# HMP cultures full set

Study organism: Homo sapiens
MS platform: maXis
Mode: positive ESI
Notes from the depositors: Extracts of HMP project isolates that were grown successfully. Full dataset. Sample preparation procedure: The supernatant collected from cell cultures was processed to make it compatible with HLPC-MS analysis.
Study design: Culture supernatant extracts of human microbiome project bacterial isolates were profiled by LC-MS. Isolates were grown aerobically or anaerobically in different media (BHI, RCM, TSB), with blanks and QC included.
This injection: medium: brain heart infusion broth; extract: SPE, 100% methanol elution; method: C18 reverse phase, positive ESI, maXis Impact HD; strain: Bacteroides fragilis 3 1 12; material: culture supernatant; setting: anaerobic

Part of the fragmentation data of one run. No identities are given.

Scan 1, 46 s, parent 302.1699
#mass/charge  relative abundance
86.0582  107
86.0942  343
87.1098  29
114.0553  49
127.0858  27
129.0978  62
132.0634  1000
132.0992  41
143.1163  428
144.1196  83
155.0810  27
171.1092  73
173.0550  56
179.0392  37
185.0484  34
185.1101  29
211.1453  45
237.0751  28

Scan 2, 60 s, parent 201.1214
#mass/charge  relative abundance
86.0958  74
99.0530  209
115.0405  58
127.0882  97
128.1106  90
128.9525  128
136.0927  58
140.0596  58
147.1141  72
155.0808  1000
155.1175  58
157.1398  72
169.0377  61
170.0952  79
173.1212  126
177.0079  72
178.0524  79
201.1198  458

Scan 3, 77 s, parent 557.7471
#mass/charge  relative abundance
86.0624  99
86.0930  111
145.0602  102
183.0778  123
187.1051  1000
203.1068  192
211.0941  111
241.1366  102
244.1297  138
256.1667  114
357.1753  323
373.1736  153
410.2021  126
414.1996  129
429.2311  105
474.2320  189
507.2577  126
544.2437  138

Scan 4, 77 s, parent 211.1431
#mass/charge  relative abundance
86.0990  87
91.0533  66
98.0577  76
114.0865  38
116.0678  102
120.0774  192
130.0490  42
136.0731  114
138.1321  49
155.1517  42
167.9102  32
172.1043  57
183.1294  51
186.9662  42
190.1476  36
211.1413  1000

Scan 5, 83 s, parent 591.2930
#mass/charge  relative abundance
84.0803  64
110.0706  127
129.1017  101
157.0971  80
178.1320  163
185.0916  102
205.0978  77
223.1571  229
235.1006  75
240.1347  145
251.1451  76
332.1458  494
333.1451  106
361.1938  96
460.2522  64
474.7502  70
582.3016  106
591.2929  1000

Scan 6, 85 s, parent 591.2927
#mass/charge  relative abundance
110.0695  304
129.1014  142
178.1323  218
185.0922  87
223.1548  312
224.1611  130
240.1334  69
251.1526  182
332.1459  256
361.1994  72
424.7070  87
474.2494  70
474.7484  119
501.2214  71
517.7620  88
518.2721  67
582.7800  85
591.2924  1000

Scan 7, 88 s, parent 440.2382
#mass/charge  relative abundance
86.0574  193
120.0768  141
127.0867  491
143.0808  203
151.0874  132
155.0796  1000
171.0715  153
183.0860  123
213.1269  147
240.1629  135
246.1093  144
267.1349  126
297.1908  117
325.1985  288
400.2204  117
411.7324  144
425.2127  141
440.2329  117

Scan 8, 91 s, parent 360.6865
#mass/charge  relative abundance
84.0413  129
84.0785  202
86.0918  87
110.0708  335
116.0697  1000
129.1017  221
156.0781  114
176.1141  105
226.1195  82
251.1466  85
256.1435  76
289.1534  379
303.1573  87
312.1633  102
333.0551  122
334.0529  117
336.1288  105
360.6870  640

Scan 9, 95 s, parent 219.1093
#mass/charge  relative abundance
84.0425  587
91.0520  1000
129.1062  543
130.0661  478
145.0802  391
164.9854  283
170.9606  391
173.0038  261
176.1158  500
214.9819  609
219.1117  848

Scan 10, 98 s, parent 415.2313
#mass/charge  relative abundance
86.0573  94
86.0937  171
130.0640  141
137.0830  88
187.1099  75
197.1250  79
219.1090  1000
220.0918  66
229.1609  75
237.1151  83
265.1268  90
292.1578  75
310.2099  69
326.1653  77
335.0749  64
355.7088  86
366.2026  69
396.1909  101

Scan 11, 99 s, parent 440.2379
#mass/charge  relative abundance
86.0613  156
86.0916  107
127.0847  905
143.0794  193
155.0800  1000
156.0861  197
158.0917  108
171.0773  130
183.1517  98
255.1435  100
268.1609  256
278.1481  115
297.1881  161
325.1899  192
329.1968  123
411.7221  339
412.2211  133
440.2393  123

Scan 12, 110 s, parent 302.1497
#mass/charge  relative abundance
86.0928  253
104.0541  258
116.0749  258
121.9923  103
144.0795  183
146.0592  103
146.9968  174
150.0612  146
157.1302  131
187.0892  131
188.0641  183
190.0975  103
194.0883  146
197.1282  108
198.0914  155
205.0988  347
254.0848  150
302.1462  1000

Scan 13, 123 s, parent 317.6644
#mass/charge  relative abundance
82.0600  169
84.0778  258
86.0955  1000
110.0761  169
120.0790  178
130.0456  207
130.0660  239
148.0398  155
154.0556  202
159.1124  953
160.1098  183
171.0747  385
173.1302  333
187.1048  371
188.1215  207
244.1618  164
285.1324  183
307.1248  216

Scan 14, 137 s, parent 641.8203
#mass/charge  relative abundance
110.0698  254
120.0789  115
129.1004  189
166.0587  136
217.1157  414
235.1178  162
252.0793  115
261.1224  164
266.1223  158
269.1023  375
314.1688  1000
315.1707  175
380.1722  110
397.1619  250
485.2371  152
533.7661  168
534.2635  110
641.8169  708

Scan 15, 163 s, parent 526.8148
#mass/charge  relative abundance
86.0955  197
127.0854  109
155.0807  109
169.1320  55
171.1118  51
171.1472  107
199.1418  47
229.1532  1000
230.1566  98
302.1470  66
376.2160  51
398.7432  46
425.2082  380
425.7094  266
426.2117  48
441.7636  237
442.2643  122
526.8127  67

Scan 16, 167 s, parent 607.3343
#mass/charge  relative abundance
86.0959  73
120.0805  40
133.0603  46
136.0750  183
155.0797  139
183.1485  70
185.1634  119
213.0853  99
213.1599  106
217.1328  97
230.1127  1000
231.1153  108
245.1275  60
337.2213  60
365.2176  97
376.2222  38
399.2004  32
594.3200  60

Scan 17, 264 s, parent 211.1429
#mass/charge  relative abundance
86.0967  743
98.1072  914
107.0068  1000
138.1246  772
149.9420  743
155.0134  886
176.9817  514
183.1324  543
186.9318  372
187.0211  457

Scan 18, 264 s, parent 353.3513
#mass/charge  relative abundance
86.0947  582
90.9751  83
93.0690  177
95.0082  83
98.9752  100
138.0222  114
156.0776  80
162.0360  86
187.0261  83
235.0784  83
280.2556  100
289.0497  100
289.1067  111
299.0054  86
333.0100  100
336.3144  163
337.3279  166
353.3481  1000

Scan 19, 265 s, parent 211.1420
#mass/charge  relative abundance
84.9583  57
86.0956  168
98.0166  54
98.0570  136
124.1134  130
125.9861  54
128.9860  54
138.0323  48
144.0005  79
152.9479  51
154.0762  162
158.9724  60
182.0338  111
182.1356  70
183.1488  200
193.0830  63
196.9602  51
211.1427  1000

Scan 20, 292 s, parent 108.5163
#mass/charge  relative abundance
78.0035  85
86.0068  54
86.0240  45
87.0027  1000
88.0050  184
88.9342  54
90.9493  37
90.9883  74
95.0094  115
96.0083  635

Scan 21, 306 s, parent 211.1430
#mass/charge  relative abundance
86.0949  119
98.0609  119
114.0926  106
131.9282  67
138.1264  131
139.1122  99
149.1034  87
150.9678  58
166.1238  112
167.0660  64
175.0962  70
183.1451  160
189.9735  51
211.1456  1000

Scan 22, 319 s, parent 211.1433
#mass/charge  relative abundance
86.0944  159
114.0900  188
115.0522  79
140.1388  117
154.0579  54
161.0509  125
173.0869  151
184.1534  105
211.1407  1000

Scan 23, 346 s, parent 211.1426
#mass/charge  relative abundance
86.0921  125
87.0961  141
127.0908  120
140.1416  125
149.9385  48
174.0913  96
183.1740  120
184.0555  72
186.9998  84
192.1219  80
211.1416  1000

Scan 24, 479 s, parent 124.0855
#mass/charge  relative abundance
83.0593  105
107.0587  47
124.0864  1000

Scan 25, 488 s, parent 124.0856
#mass/charge  relative abundance
83.0568  49
106.0692  28
107.0575  20
124.0848  1000

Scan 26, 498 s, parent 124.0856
#mass/charge  relative abundance
83.0581  37
107.0563  14
112.0411  31
124.0856  1000

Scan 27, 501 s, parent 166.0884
#mass/charge  relative abundance
83.0603  165
116.9702  70
120.0787  1000
121.0823  141
123.0891  49
125.0806  146
147.9518  35
148.0852  117

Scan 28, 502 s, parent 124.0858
#mass/charge  relative abundance
83.0585  20
106.0737  11
107.0585  36
124.0857  1000

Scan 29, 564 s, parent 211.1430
#mass/charge  relative abundance
86.0914  130
98.0609  130
101.0828  103
124.0817  126
166.0795  229
172.0911  115
186.9876  122
190.9034  237
191.1078  126
194.1151  202
201.1073  126
201.9264  141
203.0926  111
208.0695  153
209.0882  107
211.1411  1000

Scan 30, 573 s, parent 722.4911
#mass/charge  relative abundance
251.0441  62
327.0757  168
328.0872  34
383.1400  101
439.2012  238
440.2034  73
495.2661  399
496.2703  117
551.3287  91
552.3340  29
607.3938  129
608.3885  40
663.4522  481
664.4585  185
665.4571  51
685.4350  1000
686.4385  296
687.4542  23

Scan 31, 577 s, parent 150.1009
#mass/charge  relative abundance
83.0594  508
110.0654  444
123.0906  444
126.9652  540
150.0972  1000

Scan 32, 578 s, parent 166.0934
#mass/charge  relative abundance
79.0562  162
120.0792  721
124.0850  559
164.1367  177
166.0971  1000

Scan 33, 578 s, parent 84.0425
#mass/charge  relative abundance
84.0419  1000

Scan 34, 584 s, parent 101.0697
#mass/charge  relative abundance
88.9995  200
101.0691  1000

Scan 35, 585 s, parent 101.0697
#mass/charge  relative abundance
101.0704  1000

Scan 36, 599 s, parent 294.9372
#mass/charge  relative abundance
90.9753  1000
91.9800  76
97.0980  79
111.1145  109
153.1615  86
158.9583  248
159.9684  176
163.1420  83
165.1588  76
187.1033  93
226.9691  132
235.2446  83
238.1404  86
253.0988  116
254.2880  142
255.2956  149
293.1648  79
293.1839  146
